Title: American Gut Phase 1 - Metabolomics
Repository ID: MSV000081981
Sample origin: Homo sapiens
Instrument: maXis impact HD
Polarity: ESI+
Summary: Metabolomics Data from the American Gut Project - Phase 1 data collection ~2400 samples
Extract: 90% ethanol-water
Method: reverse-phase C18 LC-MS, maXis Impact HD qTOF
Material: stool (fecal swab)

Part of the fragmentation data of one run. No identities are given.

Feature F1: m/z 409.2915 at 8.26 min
98.9829(6.5);116.9945(6.2);133.1011(5.6);171.1454(5.8);191.1070(5.3);355.2166(5.1);363.2639(6.5);390.8108(5.1);407.2060(6.7);409.2910(100.0)

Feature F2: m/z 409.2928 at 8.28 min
76.0399(7.2);98.9856(7.2);125.1323(6.1);195.2109(6.4);223.1109(8.0);242.2845(6.4);269.1337(6.4);281.0433(6.4);351.0349(8.3);409.2917(100.0)

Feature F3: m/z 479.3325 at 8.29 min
98.9840(53.2);166.0941(10.8);194.1657(13.1);267.1682(17.5);283.2434(10.4);283.2688(22.6);311.2959(12.8);464.2825(11.8);476.3133(20.5);479.3360(100.0)

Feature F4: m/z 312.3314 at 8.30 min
96.0878(7.5);125.0670(10.7);187.1334(8.1);227.2012(8.4);228.2320(17.2);270.2743(6.5);271.2852(7.1);293.2861(7.5);310.3160(15.9);312.3279(100.0)

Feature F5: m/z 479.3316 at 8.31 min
98.9844(46.6);141.0794(16.6);183.1172(16.1);212.1259(16.1);277.2189(17.1);283.2674(22.3);311.2896(39.9);312.2968(27.0);415.3056(16.6);479.3295(100.0)

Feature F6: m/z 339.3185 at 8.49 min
85.1016(82.2);100.0769(64.5);105.0754(88.9);111.0786(100.0);143.1230(68.9);181.8196(75.5);284.2965(84.4);304.3136(73.3);321.3212(91.1);339.3163(91.1)

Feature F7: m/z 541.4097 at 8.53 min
87.0454(6.2);101.0645(5.9);186.1257(5.2);282.2848(6.1);283.2617(15.3);287.0120(7.9);299.3059(4.2);300.2831(4.1);539.3956(7.2);541.4075(100.0)

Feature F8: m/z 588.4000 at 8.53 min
87.0447(8.1);227.2021(100.0);228.2048(21.7);311.2961(97.9);312.2985(26.5);558.0209(13.8);585.4330(68.9);586.0585(9.0);586.4344(23.9);588.3945(18.7)

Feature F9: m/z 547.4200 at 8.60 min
131.0674(4.6);199.1676(2.0);227.2009(25.3);228.2041(7.0);311.2949(100.0);312.2982(20.2);313.3059(3.8);544.3594(2.3);544.8677(3.8)

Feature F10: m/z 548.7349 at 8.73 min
117.0907(88.5);157.1215(37.8);175.1348(59.0);199.1686(93.0);227.2015(82.7);228.2071(31.4);296.2491(33.3);311.2943(100.0);312.2930(34.0);546.4865(33.3)

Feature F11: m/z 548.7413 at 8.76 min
108.0855(21.3);117.0910(99.7);171.1396(31.3);175.1356(52.2);199.1697(58.7);227.2016(100.0);228.2043(26.1);233.1741(25.1);255.2281(48.8);311.2945(31.6)

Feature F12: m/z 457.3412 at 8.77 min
81.0281(7.5);110.0999(8.5);185.1559(10.1);227.2014(31.7);255.2292(10.1);289.1558(12.1);291.1728(9.5);438.3390(7.8);454.5058(10.1);457.3455(100.0)

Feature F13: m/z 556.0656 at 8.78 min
87.0456(3.8);117.0901(7.4);124.0875(4.7);175.1347(16.4);186.1245(9.6);233.1766(7.0);244.1604(4.2);291.2189(4.1);553.4111(100.0);554.4138(37.9)

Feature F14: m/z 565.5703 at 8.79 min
109.1023(10.4);117.0903(41.8);175.1331(10.4);227.1925(11.6);281.2921(13.3);282.2800(100.0);283.2854(12.1);299.2993(16.6);310.3111(93.6);327.3337(25.2)

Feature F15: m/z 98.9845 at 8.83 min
80.9731(3.7);98.9831(100.0)

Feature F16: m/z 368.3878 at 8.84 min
91.0588(13.8);130.1190(5.2);161.0604(6.3);167.1611(5.8);186.2224(6.5);197.0717(5.6);200.1979(15.8);225.1705(8.2);256.2635(6.7);368.3910(100.0)

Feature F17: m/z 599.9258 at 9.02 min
85.0693(20.6);87.0481(22.8);175.1365(23.3);227.1960(100.0);255.2333(56.6);256.2350(26.5);324.1909(24.9);389.2619(23.3);597.4446(56.1);599.9263(42.8)

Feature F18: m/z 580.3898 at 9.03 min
81.0304(9.0);117.0932(20.4);175.1328(24.7);227.2006(24.6);255.2345(29.7);273.1877(20.0);282.2803(19.7);296.2585(9.4);302.2122(9.9);580.3880(100.0)

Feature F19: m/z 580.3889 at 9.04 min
133.0833(8.1);186.1227(18.9);227.1977(7.9);243.0816(9.2);255.2327(20.5);273.1934(15.0);291.2135(10.8);577.4794(8.3);577.9009(10.3);580.3909(100.0)

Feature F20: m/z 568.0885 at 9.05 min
281.2936(13.6);282.2790(96.2);283.2851(19.8);299.3071(22.6);309.3280(15.7);310.3116(100.0);311.3148(21.8);327.3371(19.8);565.5672(76.0);566.5692(30.3)

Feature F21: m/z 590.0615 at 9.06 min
98.9893(12.1);117.0937(16.7);118.0913(15.8);189.1327(13.8);191.1424(12.1);310.3167(16.9);327.3284(19.2);587.5453(100.0);588.5467(28.0);590.0665(55.1)

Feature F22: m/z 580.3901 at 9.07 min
81.0308(30.8);117.0921(19.0);175.1275(21.8);273.1906(12.6);282.2787(11.4);283.2618(11.6);390.2477(12.8);559.4673(11.8);578.4177(19.4);580.3882(100.0)

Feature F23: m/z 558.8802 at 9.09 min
124.0891(60.2);147.0554(12.4);175.1238(13.6);227.1992(23.4);255.2263(11.0);273.2772(10.2);515.3281(9.9);556.3704(29.7);557.3730(11.9);558.8746(100.0)

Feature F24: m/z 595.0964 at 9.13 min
81.0323(36.7);87.0445(28.6);117.0893(100.0);175.1317(29.6);186.1263(29.2);215.1451(50.0);244.1653(35.7);255.2267(19.7);279.2345(17.3);593.5834(23.8)

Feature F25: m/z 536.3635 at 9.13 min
175.1403(14.0);198.9088(15.9);227.1983(13.4);255.2365(21.0);281.2973(18.3);282.2815(100.0);283.2790(16.2);299.3100(41.2);534.3944(12.8);536.3589(26.8)

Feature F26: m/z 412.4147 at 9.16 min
97.1035(19.8);107.0839(8.4);107.1088(10.9);119.0194(10.1);119.0848(15.9);189.1371(7.8);353.1882(7.8);394.4064(13.4);396.3965(9.2);412.4172(100.0)

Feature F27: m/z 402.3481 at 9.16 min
136.0533(16.3);137.0579(35.7);138.0664(10.7);139.0809(8.5);145.1030(7.8);150.0683(11.8);163.0766(22.4);177.0914(18.7);178.0953(10.2);402.3463(100.0)

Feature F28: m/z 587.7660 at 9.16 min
117.0914(100.0);175.1323(73.2);177.0539(17.3);204.1525(20.6);334.2428(17.0);558.0150(38.9);584.4545(69.3);585.3954(19.0);585.4713(49.7);586.0457(45.1)

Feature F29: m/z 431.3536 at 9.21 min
98.9845(100.0);137.0558(6.9);165.0907(11.3);167.0690(29.7);187.1101(6.4);189.1292(9.8);193.0844(13.6);207.0993(6.6);429.3711(11.7);431.3557(57.7)

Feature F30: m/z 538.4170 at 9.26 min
87.0428(19.1);198.9101(11.7);268.2671(16.7);281.2971(19.7);282.2800(100.0);283.2745(14.5);299.3040(15.8);311.2921(8.7);338.8664(8.7);538.4201(60.4)
